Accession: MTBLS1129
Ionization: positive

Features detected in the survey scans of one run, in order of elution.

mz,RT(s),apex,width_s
595.264,379,6.0e3,3
665.259,379,5.6e3,6
620.690,379,4.5e3,3
319.608,379,3.7e3,5
586.303,380,9.1e3,4
521.333,380,5.0e3,4
664.243,380,4.7e3,5
321.182,380,3.7e3,5
775.984,380,3.6e3,3
648.269,380,3.3e3,4
528.320,380,1.3e4,3
318.118,380,1.0e4,5
240.099,380,7.0e3,5
604.303,380,6.0e3,5
648.456,380,4.6e3,6
304.609,380,3.8e3,5
681.235,380,3.1e3,6
559.384,380,1.5e4,4
618.245,380,5.8e3,5
619.262,380,5.4e3,6
786.596,380,3.9e3,12
296.623,380,3.9e3,5
576.655,381,8.7e3,3
604.437,381,8.5e3,5
299.168,381,5.1e3,5
234.040,381,3.2e3,2
560.414,381,1.3e4,3
435.304,381,6.5e3,4
560.408,381,1.3e4,4
400.546,381,1.0e4,2
532.618,381,1.0e4,3
365.135,381,9.6e3,6
555.294,381,3.9e3,7
236.999,381,3.3e3,3
322.633,381,3.0e3,2
332.332,381,2.1e4,3
399.248,381,1.9e4,4
553.312,381,7.6e3,4
516.386,382,1.9e4,3
488.583,382,6.0e3,3
233.190,382,3.3e3,5
509.286,382,7.1e3,4
465.261,382,6.7e3,4
437.199,382,5.4e3,5
315.181,382,5.0e3,5
359.206,382,3.1e3,3
384.309,383,1.1e4,6
271.154,383,9.4e3,5
405.467,383,5.0e3,3
255.144,383,4.2e3,5
227.127,383,3.9e3,4
449.506,383,3.4e3,3
790.554,383,3.1e3,35
384.304,383,9.9e3,4
356.279,383,5.6e3,5
429.341,383,5.4e3,6
377.209,383,3.8e3,5
317.208,383,1.9e4,4
531.266,383,4.6e3,4
463.261,383,4.1e3,3
237.002,383,3.6e3,2
547.233,384,5.2e3,4
282.903,384,4.0e3,8
167.013,384,1.1e4,8
255.945,384,8.8e3,8
337.273,384,7.9e3,5
473.265,384,7.5e3,3
463.267,384,4.3e3,2
184.003,384,9.4e3,5
239.966,384,6.7e3,8
218.151,384,3.0e3,3
146.981,385,3.4e3,8
261.127,385,3.0e3,2
168.024,385,2.9e3,4
151.034,385,4.8e3,8
229.139,385,3.8e3,13
316.230,385,1.3e4,4
284.330,385,1.3e4,3
536.226,386,4.5e3,3
278.607,386,4.4e3,3
301.609,386,4.0e3,3
301.073,386,3.6e3,9
586.241,386,2.9e3,3
251.645,386,8.2e3,4
531.279,386,3.0e3,2
459.247,387,6.9e3,6
372.347,387,6.8e3,3
448.339,387,6.1e3,3
308.295,387,4.9e3,4
520.307,387,1.9e4,3
498.231,387,7.7e3,5
323.134,387,6.6e3,4
426.566,387,1.8e4,2
289.658,387,1.2e4,5
331.625,387,4.2e3,6
437.191,387,3.5e3,3
497.752,387,3.2e3,4
422.300,387,2.9e3,4
478.277,388,2.0e4,3
623.298,388,1.2e4,4
314.641,388,7.3e3,6
955.539,388,6.9e3,3
331.126,388,4.3e3,6
290.640,388,3.9e3,5
322.631,388,1.7e4,5
239.639,388,1.1e4,3
524.007,388,8.9e3,2
230.638,388,7.5e3,4
184.074,388,6.8e3,2
590.326,388,6.4e3,4
479.205,388,5.9e3,5
644.263,388,5.7e3,4
717.948,388,4.6e3,2
240.099,388,3.7e3,6
770.966,388,3.1e3,3
420.286,388,1.3e4,4
257.601,388,1.2e4,4
997.584,388,1.2e4,3
491.310,388,9.9e3,3
247.630,388,7.9e3,4
364.260,388,7.4e3,4
528.362,388,7.1e3,3
544.762,388,6.6e3,3
476.752,388,5.9e3,3
435.224,388,5.2e3,3
282.652,388,5.1e3,3
736.921,388,4.1e3,3
875.586,388,3.8e3,3
282.171,388,3.3e3,4
533.843,388,3.2e3,3
231.135,388,3.2e3,4
271.646,388,3.1e3,2
266.604,388,3.0e3,2
628.287,388,3.0e3,2
439.793,389,1.6e4,3
284.292,389,1.4e4,4
417.235,389,1.3e4,4
913.529,389,1.3e4,3
494.219,389,8.4e3,3
439.896,389,6.6e3,2
518.776,389,5.9e3,4
476.746,389,5.5e3,4
508.284,389,5.4e3,3
736.914,389,4.8e3,3
468.252,389,4.3e3,2
612.321,389,4.0e3,5
449.785,389,3.9e3,3
395.254,389,3.6e3,3
477.776,389,3.5e3,3
460.498,389,2.9e3,3
870.494,389,2.9e3,2
474.227,389,1.5e4,4
539.240,389,1.1e4,4
251.152,389,7.8e3,3
458.269,389,7.2e3,3
510.287,389,6.8e3,3
451.210,389,6.7e3,4
240.622,389,3.1e3,3
260.658,389,1.2e4,4
506.273,389,1.0e4,5
345.168,389,3.5e3,5
279.092,390,1.1e4,15
437.194,390,3.7e3,8
808.583,390,3.1e3,6
428.335,390,7.1e3,15
480.566,390,4.9e3,1
564.296,390,4.6e3,4
782.566,390,3.8e3,6
530.323,390,5.4e3,3
332.331,391,1.3e4,1
198.940,391,1.3e4,1
231.906,391,7.2e3,20
280.094,391,5.9e3,3
100.111,391,4.9e3,1
77.037,391,3.8e3,3
132.054,391,3.2e3,11
494.317,391,6.2e3,25
594.357,391,4.3e3,3
384.306,391,3.6e3,3
548.376,391,3.6e3,4
572.369,391,1.5e4,3
255.942,391,6.6e3,4
305.662,391,4.5e3,4
421.233,391,3.8e3,20
516.383,391,3.7e3,13
475.211,392,1.7e4,4
518.257,392,1.3e4,3
363.319,392,5.9e3,4
300.992,392,8.5e3,6
427.305,392,6.5e3,20
480.535,392,3.3e3,3
752.508,392,3.3e3,3
218.151,392,2.9e3,2
184.002,393,8.4e3,31
468.303,393,5.6e3,3
124.961,393,2.9e3,11
399.177,393,9.3e3,4
255.945,393,7.5e3,12
383.406,393,6.8e3,3
406.273,393,1.4e4,5
